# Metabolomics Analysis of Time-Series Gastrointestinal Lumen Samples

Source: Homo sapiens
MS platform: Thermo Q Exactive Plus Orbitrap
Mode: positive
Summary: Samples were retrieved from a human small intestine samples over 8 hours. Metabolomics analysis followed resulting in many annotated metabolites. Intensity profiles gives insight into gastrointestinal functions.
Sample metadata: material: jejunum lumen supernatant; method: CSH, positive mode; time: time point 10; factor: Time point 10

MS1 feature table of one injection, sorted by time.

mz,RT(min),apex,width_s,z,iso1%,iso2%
350.256,8.78,1.5e5,7,-,-,-
198.197,8.78,1.5e5,6,-,-,-
449.339,8.79,3.1e5,22,-,-,-
252.047,8.79,2.7e5,30,-,-,-
196.181,8.79,1.8e5,9,-,-,-
214.117,8.79,2.1e5,5,-,-,-
469.331,8.80,1.5e5,7,-,-,-
214.151,8.81,4.5e5,4,-,-,-
198.178,8.81,3.2e5,5,-,-,-
422.328,8.81,1.4e5,2,-,-,-
214.032,8.82,7.0e5,13,-,-,-
236.169,8.82,1.6e5,27,-,-,-
214.063,8.82,1.4e5,2,-,-,-
341.318,8.83,1.5e5,16,-,-,-
180.103,8.83,1.5e5,6,-,-,-
424.898,8.84,2.4e5,54,-,-,-
466.887,8.84,1.9e5,21,-,-,-
198.179,8.85,2.1e5,3,-,-,-
675.593,8.85,3.8e5,5,1,43,-
397.381,8.85,1.5e5,21,-,-,-
398.899,8.85,1.4e5,5,-,-,-
214.147,8.86,7.6e5,8,-,-,-
196.160,8.88,1.7e5,17,-,-,-
214.116,8.88,1.6e5,4,-,-,-
237.077,8.88,1.6e5,16,-,-,-
773.623,8.89,7.3e5,5,1,52,17
789.598,8.89,6.3e5,5,1,43,18
214.103,8.89,1.1e6,24,-,-,-
139.124,8.89,7.6e5,54,-,-,-
214.068,8.90,2.0e5,10,-,-,-
135.102,8.92,6.2e5,58,-,-,-
142.997,8.92,3.1e5,216,-,-,-
214.151,8.93,5.3e5,3,-,-,-
195.187,8.96,1.4e5,11,-,-,-
214.036,8.97,5.5e5,4,-,-,-
198.178,8.98,2.4e5,3,-,-,-
214.068,8.98,1.9e5,2,-,-,-
196.160,8.98,1.7e5,19,-,-,-
159.027,8.99,1.4e5,26,-,-,-
533.529,9.01,2.4e5,5,-,-,-
218.085,9.01,1.6e5,14,-,-,-
131.163,9.04,9.3e5,3,-,-,-
142.004,9.04,3.7e5,4,-,-,-
213.229,9.04,1.9e5,7,-,-,-
214.957,9.04,1.8e5,3,-,-,-
214.150,9.05,6.2e5,2,-,-,-
1054.301,9.05,2.6e5,4,1,82,82
717.603,9.05,1.6e5,4,1,56,-
293.249,9.05,3.7e5,5,-,-,-
220.052,9.06,1.7e5,9,-,-,-
196.181,9.06,1.6e5,5,-,-,-
131.163,9.07,8.3e5,3,-,-,-
887.692,9.08,1.5e5,4,1,82,-
745.613,9.08,1.4e5,5,1,71,-
142.004,9.10,3.8e5,12,-,-,-
214.144,9.12,4.6e5,2,-,-,-
214.118,9.12,1.4e5,8,-,-,-
214.036,9.14,6.4e5,7,-,-,-
196.181,9.14,1.6e5,4,-,-,-
214.068,9.14,1.8e5,6,-,-,-
214.100,9.17,9.0e5,6,-,-,-
217.106,9.17,2.8e5,135,-,-,-
284.911,9.17,1.4e5,3,-,-,-
214.147,9.19,7.5e5,23,1,12,-
214.113,9.19,2.2e5,6,-,-,-
321.261,9.19,1.6e5,5,-,-,-
186.222,9.21,1.6e5,17,-,-,-
187.058,9.22,2.7e5,208,-,-,-
214.064,9.23,1.5e5,8,-,-,-
135.102,9.24,5.2e5,5,-,-,-
214.150,9.25,6.5e5,4,-,-,-
210.059,9.26,1.5e5,10,-,-,-
304.262,9.28,1.6e5,5,-,-,-
187.062,9.29,4.0e5,282,-,-,-
196.160,9.30,1.6e5,7,-,-,-
159.027,9.31,1.5e5,3,-,-,-
227.207,9.31,1.4e5,5,-,-,-
142.004,9.31,3.7e5,7,-,-,-
803.547,9.32,7.2e5,52,1,55,-
318.242,9.32,4.6e5,161,-,-,-
378.299,9.32,1.4e5,12,-,-,-
196.181,9.32,1.4e5,8,-,-,-
214.030,9.33,4.7e5,12,-,-,-
214.103,9.34,1.1e6,7,-,-,-
354.896,9.34,1.9e5,5,-,-,-
198.178,9.34,2.9e5,6,-,-,-
334.237,9.35,1.8e5,18,-,-,-
352.247,9.35,1.5e5,2,-,-,-
236.169,9.37,1.5e5,7,-,-,-
214.113,9.37,2.1e5,6,-,-,-
173.079,9.38,2.5e5,67,-,-,-
703.624,9.40,1.8e5,4,1,46,-
196.162,9.40,1.6e5,6,-,-,-
178.135,9.42,1.4e5,6,-,-,-
1129.321,9.43,1.7e5,4,1,95,67
1128.320,9.43,1.4e5,4,-,-,-
135.102,9.44,6.1e5,40,-,-,-
196.161,9.44,1.5e5,11,-,-,-
131.163,9.46,1.1e6,18,-,-,-
213.229,9.47,1.9e5,10,-,-,-
385.381,9.47,1.6e5,21,-,-,-
214.145,9.47,6.1e5,5,-,-,-
789.588,9.49,2.9e5,5,-,-,-
297.263,9.50,1.5e5,5,-,-,-
863.696,9.52,4.7e5,5,-,-,-
422.884,9.52,1.8e5,37,-,-,-
214.033,9.53,7.5e5,29,-,-,-
142.997,9.53,2.8e5,30,-,-,-
950.801,9.54,6.7e5,5,1,72,26
964.816,9.54,3.9e5,5,1,64,-
901.651,9.54,4.8e5,4,1,49,-
864.699,9.54,3.4e5,4,-,-,-
236.169,9.54,1.9e5,4,-,-,-
214.149,9.55,7.2e5,4,-,-,-
907.733,9.55,2.9e5,5,-,-,-
131.163,9.56,1.1e6,6,-,-,-
213.228,9.56,2.0e5,5,-,-,-
214.958,9.56,2.0e5,5,-,-,-
771.727,9.57,9.0e5,5,1,43,-
125.108,9.57,5.5e5,33,-,-,-
799.757,9.57,2.5e5,4,1,43,-
196.160,9.58,1.5e5,6,-,-,-
841.805,9.59,1.8e5,3,1,73,-
773.733,9.59,1.5e5,3,-,-,-
139.124,9.60,7.7e5,9,-,-,-
792.656,9.60,3.6e5,5,1,43,-
744.854,9.60,1.6e5,11,-,-,-
855.821,9.60,1.6e5,4,-,-,-
214.147,9.61,7.6e5,4,-,-,-
196.181,9.61,1.6e5,6,-,-,-
214.059,9.62,1.4e5,7,-,-,-
214.113,9.63,1.7e5,7,-,-,-
198.179,9.64,1.6e5,5,-,-,-
159.027,9.64,1.5e5,3,-,-,-
761.644,9.66,1.4e5,4,-,-,-
214.149,9.68,7.3e5,3,-,-,-
158.020,9.69,1.5e5,15,-,-,-
198.178,9.71,3.2e5,24,-,-,-
196.181,9.74,1.7e5,12,-,-,-
214.035,9.74,7.5e5,7,-,-,-
214.148,9.77,7.3e5,4,-,-,-
196.162,9.77,1.5e5,7,-,-,-
352.247,9.78,1.5e5,18,-,-,-
214.030,9.79,5.0e5,3,-,-,-
214.075,9.81,5.8e5,4,-,-,-
214.110,9.82,3.0e5,11,-,-,-
214.117,9.82,2.2e5,5,-,-,-
138.128,9.83,1.6e5,5,-,-,-
385.381,9.84,1.6e5,14,-,-,-
410.858,9.85,1.7e5,4,-,-,-
180.103,9.85,1.4e5,8,-,-,-
252.047,9.86,2.3e5,30,-,-,-
430.245,9.87,3.4e5,47,-,-,-
258.151,9.87,2.1e5,44,-,-,-
214.958,9.87,1.8e5,13,-,-,-
196.160,9.88,1.7e5,14,-,-,-
702.866,9.89,1.4e5,2,-,-,-
214.064,9.92,1.9e5,5,-,-,-
803.547,9.93,5.8e5,18,1,54,-
196.181,9.94,1.7e5,4,-,-,-
744.854,9.94,1.5e5,6,-,-,-
198.197,9.95,1.4e5,8,-,-,-
142.997,9.96,3.0e5,33,-,-,-
159.027,9.96,1.5e5,15,-,-,-
131.163,9.97,1.0e6,4,-,-,-
214.030,9.97,5.3e5,3,-,-,-
167.155,9.97,1.8e5,8,-,-,-
214.033,9.98,7.7e5,33,-,-,-
214.957,9.98,1.7e5,12,-,-,-
196.181,10.01,1.5e5,2,-,-,-
214.145,10.02,6.0e5,5,-,-,-
158.035,10.02,1.4e5,14,-,-,-
227.207,10.02,1.6e5,15,-,-,-
131.163,10.03,1.1e6,4,1,3,-
214.066,10.04,2.1e5,7,-,-,-
291.244,10.04,1.4e5,5,-,-,-
214.109,10.05,3.0e5,11,-,-,-
719.576,10.05,3.0e5,4,1,50,-
198.178,10.05,1.5e5,3,-,-,-
688.611,10.06,2.0e5,5,-,-,-
214.068,10.07,1.7e5,4,-,-,-
196.162,10.07,1.5e5,3,-,-,-
711.606,10.09,1.7e5,5,1,67,-
196.160,10.09,1.6e5,8,-,-,-
713.623,10.10,5.6e5,5,1,49,-
687.608,10.10,3.9e5,6,-,-,-
708.668,10.10,3.0e5,5,1,58,-
729.597,10.10,2.3e5,5,1,47,-
709.591,10.11,1.5e5,5,-,-,-
669.561,10.12,2.0e5,6,-,-,-
214.145,10.13,6.3e5,4,-,-,-
214.031,10.13,6.1e5,2,-,-,-
350.255,10.14,1.5e5,13,-,-,-
198.178,10.14,2.9e5,39,-,-,-
125.108,10.16,5.9e5,47,-,-,-
131.163,10.17,1.0e6,2,-,-,-
214.068,10.17,1.9e5,11,-,-,-
180.103,10.18,1.6e5,3,-,-,-
214.144,10.20,3.4e5,3,-,-,-
196.180,10.20,1.6e5,5,-,-,-
214.036,10.21,5.3e5,5,-,-,-
214.100,10.24,1.0e6,48,-,-,-
214.031,10.24,7.0e5,2,-,-,-
546.833,10.24,1.5e5,5,-,-,-
196.181,10.24,1.8e5,15,-,-,-
236.169,10.24,1.6e5,10,-,-,-
214.113,10.26,1.9e5,8,-,-,-
410.858,10.26,1.8e5,17,-,-,-
711.551,10.27,3.0e5,5,1,51,14
213.229,10.27,1.9e5,6,-,-,-
214.958,10.27,1.8e5,5,-,-,-
214.035,10.27,7.5e5,3,-,-,-
695.577,10.27,5.9e5,5,1,64,-
159.027,10.29,1.5e5,9,-,-,-
139.124,10.30,7.8e5,45,-,-,-
142.004,10.30,4.9e5,24,-,-,-
214.031,10.31,7.0e5,3,-,-,-
237.077,10.31,1.9e5,33,-,-,-
702.866,10.33,1.7e5,4,-,-,-
180.160,10.33,1.3e5,7,-,-,-
214.066,10.34,1.9e5,7,-,-,-
415.274,10.35,3.9e5,157,-,-,-
321.261,10.35,1.7e5,3,-,-,-
196.162,10.36,1.4e5,18,-,-,-
214.114,10.37,1.4e5,3,-,-,-
626.351,10.37,1.5e5,5,-,-,-
214.063,10.37,1.4e5,4,-,-,-
196.160,10.38,1.6e5,20,-,-,-
214.032,10.39,8.2e5,3,-,-,-
173.079,10.40,2.3e5,63,-,-,-
159.027,10.40,1.8e5,7,-,-,-
490.872,10.41,1.4e5,12,-,-,-
142.160,10.41,1.4e5,3,-,-,-
198.197,10.44,1.5e5,6,-,-,-
214.146,10.45,7.3e5,6,-,-,-
213.228,10.45,2.1e5,8,-,-,-
341.318,10.45,1.5e5,8,-,-,-
139.123,10.47,7.3e5,8,-,-,-
214.106,10.47,5.0e5,28,-,-,-
214.109,10.47,2.8e5,12,-,-,-
215.106,10.47,1.4e5,6,-,-,-
727.581,10.48,3.0e5,6,1,48,-
711.608,10.49,1.1e6,6,1,55,16
1101.886,10.49,1.7e5,5,1,83,-
354.896,10.49,1.5e5,9,-,-,-
409.384,10.49,1.4e5,2,-,-,-
130.162,10.50,2.5e5,6,-,-,-
167.155,10.50,1.7e5,5,-,-,-
131.163,10.52,1.1e6,2,-,-,-
196.181,10.52,1.7e5,12,-,-,-
672.580,10.52,5.4e5,5,-,-,-
214.068,10.52,2.0e5,16,-,-,-
131.163,10.54,1.1e6,11,-,-,-
200.193,10.54,1.9e5,4,-,-,-
671.577,10.55,9.9e5,5,-,-,-
687.551,10.55,2.9e5,5,1,56,-
196.160,10.55,1.6e5,14,-,-,-
142.004,10.56,4.0e5,13,-,-,-
214.113,10.56,1.7e5,7,-,-,-
159.027,10.59,1.4e5,24,-,-,-
214.145,10.60,6.6e5,5,1,13,-
214.031,10.61,6.7e5,8,-,-,-
772.685,10.61,2.0e5,5,-,-,-
777.640,10.62,4.8e5,5,1,45,12
236.168,10.62,1.6e5,4,-,-,-
793.613,10.62,1.4e5,5,-,-,-
214.148,10.62,7.8e5,22,-,-,-
905.761,10.62,3.3e5,5,-,-,-
214.958,10.62,1.8e5,7,-,-,-
213.229,10.62,1.7e5,6,-,-,-
196.181,10.62,1.6e5,9,-,-,-
900.805,10.64,2.0e5,4,-,-,-
214.065,10.64,1.5e5,3,-,-,-
906.764,10.65,2.1e5,5,-,-,-
804.550,10.66,1.9e5,3,-,-,-
366.375,10.66,1.7e5,4,-,-,-
469.331,10.66,1.5e5,7,-,-,-
472.904,10.67,7.2e5,207,-,-,-
153.139,10.67,3.1e5,82,-,-,-
304.262,10.67,2.1e5,3,-,-,-
297.263,10.67,1.7e5,8,-,-,-
702.866,10.68,1.4e5,4,-,-,-
214.145,10.69,5.2e5,4,-,-,-
214.152,10.69,2.9e5,4,-,-,-
158.191,10.70,2.0e5,45,-,-,-
198.197,10.70,1.4e5,8,-,-,-
778.643,10.70,2.0e5,5,-,-,-
726.627,10.71,2.1e5,6,-,-,-
144.175,10.72,2.2e5,78,-,-,-
772.685,10.72,2.1e5,4,1,52,-
741.597,10.72,1.5e5,6,-,-,-
369.352,10.74,1.7e5,5,-,-,-
725.624,10.74,4.4e5,6,-,-,-
534.454,10.75,1.4e5,9,-,-,-
214.065,10.77,1.7e5,4,-,-,-
214.120,10.77,1.4e5,4,-,-,-
196.160,10.79,1.5e5,6,-,-,-
214.035,10.80,7.6e5,10,-,-,-
195.187,10.80,2.0e5,7,-,-,-
196.162,10.80,1.4e5,4,-,-,-
214.110,10.83,4.0e5,12,-,-,-
214.068,10.83,2.3e5,7,-,-,-
135.102,10.84,5.7e5,68,-,-,-
252.047,10.84,2.3e5,9,-,-,-
214.149,10.85,8.1e5,6,-,-,-
196.181,10.86,1.8e5,2,-,-,-
159.027,10.86,1.6e5,15,-,-,-
243.943,10.86,1.5e5,5,-,-,-
131.163,10.87,9.5e5,2,-,-,-
829.729,10.87,1.9e5,3,1,66,-
125.108,10.88,7.0e5,44,-,-,-
699.608,10.89,2.2e5,5,-,-,-
214.106,10.90,5.5e5,13,-,-,-
729.597,10.90,1.6e5,4,1,26,-
196.160,10.90,1.5e5,3,-,-,-
435.323,10.92,7.4e5,183,-,-,-
142.004,10.92,4.5e5,17,-,-,-
214.110,10.92,3.6e5,10,-,-,-
142.997,10.92,2.9e5,59,-,-,-
214.032,10.93,7.8e5,4,-,-,-
214.145,10.93,5.8e5,4,-,-,-
130.162,10.93,2.5e5,4,-,-,-
291.244,10.93,1.7e5,8,-,-,-
1378.240,10.93,1.5e5,5,-,-,-
713.624,10.94,4.7e5,5,1,59,10
1379.244,10.94,2.4e5,4,-,-,-
1364.225,10.96,2.3e5,4,-,-,-
424.898,10.96,1.9e5,14,-,-,-
1340.215,10.96,1.8e5,3,-,-,-
708.669,10.96,1.4e5,4,-,-,-
214.035,10.97,7.4e5,4,-,-,-
416.375,10.98,1.4e5,1,-,-,-
696.668,10.98,5.8e5,5,1,54,-
907.776,10.98,5.1e5,4,1,54,-
1338.210,10.98,3.4e5,4,1,114,-
1365.228,10.98,2.6e5,5,1,54,-
738.715,10.98,2.0e5,2,-,-,-
881.760,10.98,1.9e5,4,-,-,-
422.328,10.98,1.6e5,6,-,-,-
1324.195,10.99,7.7e5,4,1,89,52
902.821,10.99,6.8e5,4,1,65,26
689.566,10.99,2.7e5,8,-,-,-
876.805,10.99,2.6e5,4,1,46,34
214.113,10.99,2.0e5,14,-,-,-
972.899,10.99,1.8e5,3,-,-,-
534.454,10.99,1.7e5,23,-,-,-
196.181,10.99,1.7e5,5,-,-,-
1319.237,10.99,1.6e5,4,1,114,63
281.268,10.99,1.6e5,7,-,-,-
490.871,10.99,1.5e5,4,-,-,-
466.887,11.00,1.6e5,6,-,-,-
548.470,11.00,1.6e5,3,-,-,-
302.142,11.00,1.5e5,7,-,-,-
448.352,11.00,1.4e5,6,-,-,-
210.059,11.01,1.5e5,9,-,-,-
214.035,11.02,8.4e5,4,-,-,-
1298.177,11.02,2.4e5,5,1,93,-
214.054,11.02,1.4e5,3,-,-,-
399.396,11.03,1.7e5,5,-,-,-
138.128,11.05,1.6e5,11,-,-,-
220.052,11.05,1.5e5,11,-,-,-
1063.871,11.05,1.4e5,3,-,-,-
140.998,11.05,1.4e5,10,-,-,-
546.833,11.06,1.4e5,9,-,-,-
160.015,11.07,1.4e5,3,-,-,-
214.071,11.08,3.3e5,23,-,-,-
173.079,11.08,1.7e5,6,-,-,-
321.261,11.08,1.4e5,5,-,-,-
214.033,11.10,7.7e5,5,1,13,-
252.047,11.10,2.2e5,5,-,-,-
334.237,11.10,2.1e5,9,-,-,-
196.160,11.10,1.5e5,11,-,-,-
469.331,11.10,1.4e5,8,-,-,-
214.148,11.11,8.2e5,17,-,-,-
488.874,11.11,4.4e5,202,-,-,-
227.207,11.11,1.4e5,7,-,-,-
214.150,11.12,5.9e5,3,-,-,-
214.110,11.13,3.3e5,13,-,-,-
214.954,11.13,1.5e5,4,-,-,-
939.915,11.14,1.0e6,4,1,61,31
139.124,11.14,8.9e5,73,-,-,-
953.931,11.14,7.5e5,4,1,69,26
890.766,11.14,5.3e5,6,1,60,31
194.118,11.14,2.1e5,14,-,-,-
896.849,11.14,1.4e5,3,-,-,-
897.869,11.14,8.4e5,4,1,69,19
214.068,11.14,2.0e5,6,-,-,-
873.785,11.14,1.9e5,5,-,-,-
350.256,11.14,1.6e5,3,-,-,-
1266.070,11.14,1.4e5,3,-,-,-
401.375,11.14,1.4e5,5,-,-,-
925.899,11.15,1.4e5,5,1,40,-
209.202,11.16,2.2e5,13,-,-,-
197.168,11.16,1.4e5,57,-,-,-
727.639,11.17,1.6e5,4,1,32,-
158.035,11.17,1.5e5,20,-,-,-
130.162,11.17,2.2e5,5,-,-,-
214.957,11.18,1.7e5,6,-,-,-
214.030,11.19,5.5e5,5,-,-,-
159.027,11.20,1.5e5,16,-,-,-
